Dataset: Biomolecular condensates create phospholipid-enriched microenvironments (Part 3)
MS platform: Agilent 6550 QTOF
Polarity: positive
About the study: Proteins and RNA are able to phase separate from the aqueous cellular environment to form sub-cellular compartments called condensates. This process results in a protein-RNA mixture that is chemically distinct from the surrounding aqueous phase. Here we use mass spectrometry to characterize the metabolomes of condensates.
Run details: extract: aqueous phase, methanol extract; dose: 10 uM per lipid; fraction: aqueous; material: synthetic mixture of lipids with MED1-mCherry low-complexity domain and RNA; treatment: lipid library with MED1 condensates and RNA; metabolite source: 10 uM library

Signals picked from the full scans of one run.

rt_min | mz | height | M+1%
0.13 | 295.192 | 8.6e2 | -
0.13 | 110.060 | 7.5e2 | -
0.14 | 258.175 | 1.1e3 | -
0.14 | 360.310 | 8.9e2 | -
0.14 | 382.373 | 6.5e2 | -
0.16 | 358.294 | 2.6e3 | 36
0.16 | 223.134 | 8.5e2 | -
0.16 | 225.220 | 7.8e2 | -
0.18 | 327.259 | 1.7e3 | -
0.19 | 467.414 | 1.1e3 | -
0.19 | 288.250 | 7.5e2 | -
0.21 | 202.179 | 1.1e3 | -
0.21 | 399.327 | 1.1e3 | -
0.23 | 355.257 | 9.5e2 | -
0.23 | 238.144 | 9.2e2 | -
0.23 | 178.123 | 8.8e2 | -
0.23 | 329.209 | 8.4e2 | -
0.23 | 424.422 | 6.0e2 | -
0.24 | 300.218 | 2.3e3 | -
0.24 | 414.361 | 1.9e3 | -
0.24 | 414.322 | 1.7e3 | -
0.24 | 124.077 | 1.7e3 | -
0.24 | 298.244 | 1.2e3 | -
0.24 | 297.206 | 1.2e3 | -
0.24 | 388.338 | 9.3e2 | -
0.24 | 410.366 | 9.2e2 | -
0.24 | 396.389 | 7.4e2 | -
0.24 | 136.076 | 6.7e2 | -
0.26 | 179.107 | 8.0e2 | -
0.26 | 345.285 | 6.9e2 | -
0.26 | 479.480 | 5.8e2 | -
0.28 | 275.203 | 8.1e2 | -
0.28 | 295.188 | 7.0e2 | -
0.29 | 299.227 | 1.4e3 | -
0.29 | 307.262 | 1.3e3 | -
0.29 | 136.112 | 1.1e3 | -
0.29 | 327.227 | 1.1e3 | -
0.29 | 370.264 | 1.1e3 | -
0.29 | 395.316 | 7.4e2 | -
0.29 | 357.239 | 7.4e2 | -
